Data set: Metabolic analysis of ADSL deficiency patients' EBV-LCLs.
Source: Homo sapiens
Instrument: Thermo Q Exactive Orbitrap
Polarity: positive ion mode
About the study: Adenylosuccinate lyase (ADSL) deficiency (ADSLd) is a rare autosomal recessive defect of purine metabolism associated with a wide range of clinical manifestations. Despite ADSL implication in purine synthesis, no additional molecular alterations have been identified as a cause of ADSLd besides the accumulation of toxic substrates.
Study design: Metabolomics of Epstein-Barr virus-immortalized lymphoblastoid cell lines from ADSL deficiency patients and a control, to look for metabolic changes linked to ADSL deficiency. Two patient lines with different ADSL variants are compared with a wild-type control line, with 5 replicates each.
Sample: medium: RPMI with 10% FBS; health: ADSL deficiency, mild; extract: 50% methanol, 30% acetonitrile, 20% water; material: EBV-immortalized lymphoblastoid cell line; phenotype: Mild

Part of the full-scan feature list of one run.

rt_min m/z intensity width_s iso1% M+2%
9.54 212.104 3.7e5 35 - -
9.54 132.053 3.4e5 9 - -
9.54 196.080 2.8e5 48 - -
9.54 132.108 2.5e5 10 - -
9.54 423.183 2.2e5 36 - -
9.54 387.117 2.1e5 6 - -
9.54 186.124 1.8e5 31 - -
9.54 656.251 1.2e5 9 - -
9.54 487.190 1.0e5 10 - -
9.54 218.102 9.7e4 15 - -
9.56 216.022 4.2e5 12 - -
9.56 176.029 3.9e5 10 - -
9.56 446.168 3.0e5 16 - -
9.56 132.025 2.5e5 14 - -
9.56 236.652 1.5e5 7 - -
9.56 140.071 1.1e5 9 - -
9.56 260.172 1.0e5 10 - -
9.56 212.013 9.9e4 10 - -
9.56 335.158 8.6e4 6 - -
9.58 230.096 3.3e5 10 - -
9.58 212.112 1.5e5 25 - -
9.58 149.117 1.5e5 9 - -
9.58 178.107 1.3e5 9 - -
9.58 212.075 1.3e5 9 - -
9.58 87.063 1.1e5 17 - -
9.58 376.269 9.6e4 7 - -
9.61 81.045 6.3e5 27 - -
9.61 105.042 3.0e5 6 - -
9.61 202.107 2.0e5 124 - -
9.61 328.186 1.9e5 15 - -
9.61 465.208 1.7e5 11 - -
9.61 198.112 1.7e5 10 - -
9.63 132.091 7.0e5 6 - -
9.63 236.150 6.2e5 15 - -
9.63 416.056 3.7e5 15 - -
9.63 418.053 3.2e5 11 - -
9.63 193.095 2.3e5 26 - -
9.63 245.150 2.3e5 6 - -
9.63 134.019 2.2e5 12 - -
9.63 164.092 1.7e5 19 - -
9.63 132.054 1.7e5 21 - -
9.63 212.062 1.6e5 10 - -
9.63 472.265 1.4e5 6 - -
9.63 420.049 8.3e4 9 - -
9.65 174.011 2.9e5 14 - -
9.65 98.984 2.6e5 9 - -
9.65 231.134 1.3e5 11 - -
9.65 196.073 7.8e4 19 - -
9.67 132.034 4.5e5 13 - -
9.67 325.154 2.0e5 13 - -
9.67 576.234 9.3e4 9 - -
9.67 87.078 9.2e4 7 - -
9.67 244.079 7.8e4 31 - -
9.69 300.202 2.4e5 34 - -
9.69 365.146 2.4e5 10 - -
9.69 90.052 1.9e5 6 - -
9.69 332.999 1.7e5 24 - -
9.69 476.306 1.7e5 64 - -
9.69 206.140 1.6e5 9 - -
9.69 247.129 1.1e5 21 - -
9.71 263.146 3.4e5 8 - -
9.71 249.156 1.6e5 10 - -
9.71 125.084 1.5e5 18 - -
9.71 131.709 1.3e5 8 - -
9.73 136.048 4.4e5 10 - -
9.73 158.081 2.9e5 29 - -
9.73 157.074 2.6e5 25 - -
9.73 126.074 2.1e5 20 - -
9.73 256.175 1.8e5 13 - -
9.75 103.087 1.4e5 24 - -
9.75 296.066 8.6e4 14 - -
9.77 132.120 5.9e5 10 - -
9.77 95.060 5.8e5 304 - -
9.77 491.180 2.0e5 15 - -
9.77 401.214 1.5e5 15 - -
9.77 115.050 1.4e5 20 - -
9.77 202.922 1.3e5 23 - -
9.77 251.175 1.3e5 10 - -
9.79 212.080 1.5e5 14 - -
9.79 141.066 1.4e5 22 - -
9.79 191.093 1.3e5 28 - -
9.81 157.097 2.7e5 30 - -
9.81 256.104 1.5e5 8 - -
9.81 137.984 1.5e5 19 - -
9.81 231.098 1.0e5 26 - -
9.84 178.059 7.7e5 24 - -
9.84 393.286 2.1e5 34 - -
9.84 213.123 1.6e5 33 - -
9.84 167.082 1.6e5 15 - -
9.84 206.140 1.3e5 10 - -
9.84 236.081 1.2e5 8 - -
9.84 222.170 1.2e5 11 - -
9.84 111.044 1.1e5 25 - -
9.84 200.128 1.0e5 15 - -
9.86 159.076 2.9e5 13 - -
9.86 130.123 1.4e5 24 - -
9.86 105.954 1.3e5 14 - -
9.86 103.123 1.3e5 15 - -
9.86 512.416 1.1e5 23 - -
9.86 342.202 1.1e5 18 - -
9.86 180.160 1.1e5 15 - -
9.86 142.117 8.3e4 11 - -
9.86 198.185 8.3e4 14 - -
9.86 280.165 7.5e4 23 - -
9.86 89.079 7.5e4 25 - -
9.88 111.055 6.0e5 33 - -
9.88 108.056 5.8e5 24 - -
9.88 132.102 3.7e5 21 - -
9.88 112.087 3.5e5 197 - -
9.88 153.991 2.8e5 15 - -
9.88 270.181 1.2e5 20 - -
9.88 180.102 1.2e5 15 - -
9.88 229.118 1.0e5 19 - -
9.88 432.068 9.2e4 21 - -
9.88 286.201 8.8e4 20 - -
9.88 158.173 8.8e4 10 - -
9.88 236.113 8.7e4 20 - -
9.88 170.092 7.6e4 15 - -
9.90 193.984 2.8e5 14 - -
9.90 139.050 1.9e5 18 - -
9.90 259.955 1.6e5 14 - -
9.90 92.016 1.5e5 14 - -
9.90 340.153 1.2e5 9 - -
9.90 204.123 1.2e5 9 - -
9.90 157.028 1.0e5 20 - -
9.90 203.103 1.0e5 22 - -
9.90 182.081 9.4e4 14 - -
9.90 212.012 9.2e4 25 - -
9.90 170.129 9.1e4 19 - -
9.90 155.081 9.0e4 15 - -
9.90 306.181 8.9e4 16 - -
9.90 153.091 8.7e4 6 - -
9.90 164.930 8.7e4 14 - -
9.90 537.166 8.7e4 16 - -
9.90 360.047 7.6e4 18 - -
9.90 154.044 7.4e4 15 - -
9.90 288.253 7.2e4 10 - -
9.92 251.124 5.6e5 13 - -
9.92 261.121 2.7e5 29 - -
9.92 200.201 1.1e5 14 - -
9.92 299.948 9.9e4 9 - -
9.92 227.139 8.8e4 14 - -
9.92 140.071 8.7e4 14 - -
9.92 250.988 8.2e4 10 - -
9.92 169.134 8.0e4 16 - -
9.92 358.050 7.5e4 20 - -
9.92 151.087 7.2e4 15 - -
9.94 230.186 1.8e5 16 - -
9.94 215.125 1.4e5 18 - -
9.94 284.992 1.3e5 9 - -
9.94 72.081 1.1e5 15 - -
9.94 364.342 1.1e5 19 - -
9.94 171.105 1.1e5 10 - -
9.94 212.180 1.1e5 16 - -
9.94 174.992 1.0e5 10 - -
9.94 118.082 8.4e4 14 - -
9.94 224.128 7.9e4 15 - -
9.94 104.067 7.8e4 10 - -
9.94 150.091 7.6e4 14 - -
9.94 335.095 7.6e4 14 - -
9.96 349.118 5.1e5 34 16 -
9.96 212.085 4.6e5 54 - -
9.96 168.946 2.5e5 24 - -
9.96 172.097 1.9e5 24 - -
9.96 365.079 1.8e5 14 - -
9.96 139.050 1.7e5 9 - -
9.96 298.097 1.3e5 15 - -
9.96 288.225 1.2e5 22 - -
9.96 185.129 1.2e5 13 - -
9.96 172.110 1.2e5 18 - -
9.96 167.107 1.1e5 16 - -
9.96 256.059 1.0e5 20 - -
9.96 239.089 9.9e4 14 - -
9.96 240.170 9.6e4 16 - -
9.96 218.102 9.1e4 14 - -
9.96 169.097 8.6e4 20 - -
9.96 179.128 8.5e4 8 - -
9.96 406.203 8.1e4 15 - -
9.96 520.332 8.0e4 24 - -
9.96 177.055 7.7e4 15 - -
9.96 221.139 7.6e4 15 - -
9.96 98.060 7.2e4 8 - -
9.98 205.118 1.4e5 18 - -
9.98 226.069 1.1e5 15 - -
9.98 309.204 9.9e4 9 - -
9.98 232.128 9.3e4 16 - -
9.98 112.076 9.0e4 14 - -
9.98 242.158 8.5e4 11 - -
9.98 117.074 8.2e4 18 - -
9.98 232.118 8.0e4 15 - -
9.98 401.247 7.7e4 6 - -
9.98 252.159 7.5e4 9 - -
10.00 126.055 3.3e5 68 - -
10.00 103.955 2.0e5 25 - -
10.00 117.066 1.4e5 14 - -
10.00 190.050 1.2e5 14 - -
10.00 144.066 1.1e5 18 - -
10.00 183.102 1.1e5 11 - -
10.00 206.102 1.0e5 24 - -
10.00 131.118 9.0e4 10 - -
10.00 175.108 8.6e4 21 - -
10.00 296.052 7.7e4 15 - -
10.00 237.911 7.7e4 11 - -
10.00 254.139 7.5e4 14 - -
10.00 234.065 7.5e4 10 - -
10.00 268.154 7.4e4 10 - -
10.03 74.096 6.4e5 190 - -
10.03 234.918 2.3e5 25 - -
10.03 101.060 1.6e5 16 - -
10.03 271.166 1.5e5 19 - -
10.03 212.082 1.3e5 14 - -
10.03 192.040 1.2e5 9 - -
10.03 168.066 1.1e5 19 - -
10.03 290.161 1.0e5 21 - -
10.03 86.096 1.0e5 16 - -
10.03 335.158 9.8e4 13 - -
10.03 178.107 9.7e4 6 - -
10.03 237.170 9.1e4 11 - -
10.03 188.128 7.8e4 15 - -
10.03 143.107 7.7e4 5 - -
10.03 158.118 7.1e4 16 - -
10.05 217.130 2.6e5 10 - -
10.05 375.199 1.6e5 13 - -
10.05 170.118 1.3e5 23 - -
10.05 149.117 1.1e5 21 - -
10.05 253.015 1.1e5 6 - -
10.05 296.150 1.0e5 10 - -
10.05 101.107 9.3e4 11 - -
10.05 264.159 8.3e4 10 - -
10.05 100.039 7.8e4 16 - -
10.07 248.035 1.7e5 11 - -
10.07 145.134 1.7e5 13 - -
10.07 120.102 1.4e5 21 - -
10.07 216.123 1.3e5 16 - -
10.07 109.076 1.2e5 30 - -
10.07 158.096 9.7e4 19 - -
10.09 339.621 4.5e5 10 - -
10.09 656.252 2.7e5 11 - -
10.09 213.022 2.5e5 9 - -
10.09 423.646 2.1e5 5 - -
10.09 367.164 1.5e5 39 - -
10.09 447.160 1.5e5 10 - -
10.09 152.071 1.3e5 18 - -
10.09 197.117 1.3e5 6 - -
10.11 125.107 2.1e5 31 - -
10.11 232.040 1.9e5 9 - -
10.11 143.118 1.8e5 24 - -
10.13 173.081 2.3e5 11 - -
10.13 207.014 1.5e5 7 - -
10.15 359.091 7.8e5 13 - -
10.15 527.142 7.0e5 13 - -
10.15 505.161 4.0e5 6 - -
10.17 81.045 6.8e5 103 - -
10.17 130.057 5.6e5 7 - -
10.17 695.192 2.4e5 7 - -
10.17 381.148 2.3e5 11 - -
10.17 140.068 8.7e4 15 - -
10.17 464.635 7.6e4 9 - -
10.19 130.065 8.3e5 14 - -
10.19 130.034 6.5e5 13 - -
10.19 130.091 4.3e5 7 - -
10.19 130.030 3.6e5 11 - -
10.19 810.131 3.2e5 12 - -
10.19 248.170 2.8e5 28 - -
10.19 210.085 2.5e5 11 - -
10.19 267.076 1.1e5 14 - -
10.19 283.175 1.0e5 15 - -
10.19 115.075 8.8e4 35 - -
10.19 75.031 8.0e4 11 - -
10.21 130.043 6.0e5 14 - -
10.21 340.153 4.5e5 10 - -
10.21 591.233 1.2e5 15 - -
10.21 85.052 1.1e5 9 - -
10.21 331.092 7.4e4 11 - -
10.23 446.168 4.0e5 23 - -
10.23 357.180 2.9e5 6 - -
10.25 423.183 5.6e5 16 - -
10.25 513.127 3.9e5 10 - -
10.25 293.146 3.3e5 6 - -
10.25 98.984 2.8e5 6 - -
10.25 193.058 2.6e5 13 - -
10.25 382.200 2.4e5 8 - -
10.25 128.082 1.5e5 18 - -
10.25 91.979 9.8e4 16 - -
10.25 115.095 7.7e4 19 - -
10.28 116.034 6.6e5 13 - -
10.28 87.055 6.4e5 11 - -
10.28 432.280 2.5e5 9 - -
10.28 107.060 1.2e5 29 - -
10.28 681.175 9.7e4 6 - -
10.28 88.039 9.3e4 6 - -
10.28 74.023 9.1e4 9 - -
10.28 439.382 7.4e4 15 - -
10.30 130.064 6.6e5 13 - -
10.30 130.067 3.4e5 15 - -
10.30 80.049 2.6e5 9 - -
10.30 491.144 2.1e5 8 - -
10.30 112.039 1.9e5 25 - -
10.32 323.094 4.0e5 9 - -
10.32 130.010 3.6e5 6 - -
10.32 301.112 3.1e5 8 - -
10.32 482.405 2.3e5 51 - -
10.32 147.113 1.8e5 14 - -
10.32 199.108 1.7e5 5 - -
10.32 134.058 1.5e5 9 - -
10.32 520.135 8.0e4 14 - -
10.34 345.075 6.0e5 9 - -
10.34 388.112 4.7e5 9 - -
10.34 499.111 2.2e5 11 - -
10.34 405.209 2.1e5 5 - -
10.34 304.300 2.0e5 15 - -
10.34 427.154 1.8e5 15 - -
10.34 570.178 1.7e5 5 - -
10.36 339.621 5.3e5 9 - -
10.36 157.061 1.5e5 13 - -
10.36 232.040 1.3e5 18 - -
10.36 364.342 1.0e5 18 - -
10.36 108.056 1.0e5 15 - -
10.36 100.039 1.0e5 14 - -
10.36 229.118 9.4e4 15 - -
10.38 127.087 2.4e5 24 - -
10.38 331.060 2.1e5 9 - -
10.38 126.074 1.5e5 15 - -
10.38 191.128 1.2e5 14 - -
10.38 115.050 1.1e5 9 - -
10.38 512.415 1.0e5 11 - -
10.38 82.065 9.9e4 15 - -
10.40 98.984 2.9e5 8 - -
10.40 199.007 1.8e5 9 - -
10.40 174.087 1.6e5 17 - -
10.40 251.070 1.6e5 9 - -
10.40 256.175 1.5e5 22 - -
10.40 170.081 1.4e5 18 - -
10.40 217.017 1.4e5 9 - -
10.40 174.112 1.3e5 15 - -
10.40 174.992 1.1e5 30 - -
10.40 236.149 1.0e5 15 - -
10.40 131.118 1.0e5 14 - -
10.40 184.108 9.2e4 13 - -
10.42 198.113 1.6e5 20 - -
10.42 215.125 1.1e5 23 - -
10.42 104.059 1.0e5 9 - -
10.42 197.117 9.5e4 14 - -
10.42 158.096 8.5e4 15 - -
10.42 295.166 7.7e4 20 - -
10.45 128.071 6.1e5 17 - -
10.45 204.087 2.0e5 27 - -
10.45 213.022 1.5e5 13 - -
10.45 185.092 1.3e5 16 - -
10.45 149.100 1.2e5 25 - -
10.45 156.138 1.2e5 23 - -
10.45 231.033 9.4e4 8 - -
10.45 225.123 8.7e4 25 - -
10.45 126.091 8.0e4 13 - -
10.45 231.143 7.3e4 16 - -
10.47 301.143 3.8e5 15 17 -
10.47 168.946 2.1e5 10 - -
10.47 173.092 2.0e5 27 - -
10.47 245.150 1.8e5 51 - -
10.47 234.918 1.5e5 9 - -
10.47 89.071 1.4e5 16 - -
10.47 416.056 1.4e5 8 - -
10.47 393.286 1.3e5 24 - -
10.47 226.068 1.2e5 9 - -
10.47 202.922 1.1e5 6 - -
10.47 184.097 1.1e5 8 - -
10.47 168.065 1.1e5 20 - -
10.47 137.984 9.9e4 14 - -
10.47 105.068 9.3e4 11 - -
10.47 200.128 8.9e4 14 - -
10.47 253.015 8.8e4 8 - -
10.47 161.092 8.0e4 19 - -
10.47 164.930 7.8e4 8 - -
10.47 155.118 7.1e4 13 - -
10.49 131.082 2.6e5 19 - -
10.49 72.044 1.8e5 10 - -
10.49 144.928 1.3e5 9 - -
10.49 418.053 1.2e5 11 - -
10.49 168.123 1.1e5 23 - -
10.49 172.110 1.1e5 8 - -
10.49 237.170 9.4e4 18 - -
10.49 173.117 7.8e4 14 - -
10.49 328.186 7.3e4 9 - -
10.51 666.132 4.6e5 11 23 -
10.51 526.431 1.0e5 40 - -
10.51 273.167 8.8e4 20 - -
10.51 335.157 7.6e4 15 - -
10.53 370.052 3.3e5 11 - -
10.53 111.067 2.4e5 29 - -
10.53 176.103 2.3e5 10 - -
10.53 156.102 1.3e5 10 - -
10.53 163.054 1.3e5 20 - -
10.53 217.118 1.3e5 19 - -
10.53 290.161 1.1e5 6 - -
10.53 610.183 1.1e5 30 - -
10.53 235.154 1.1e5 17 - -
10.53 159.076 9.0e4 20 - -
10.53 228.084 8.2e4 13 - -
10.53 74.060 8.0e4 17 - -
10.53 242.158 7.6e4 13 - -
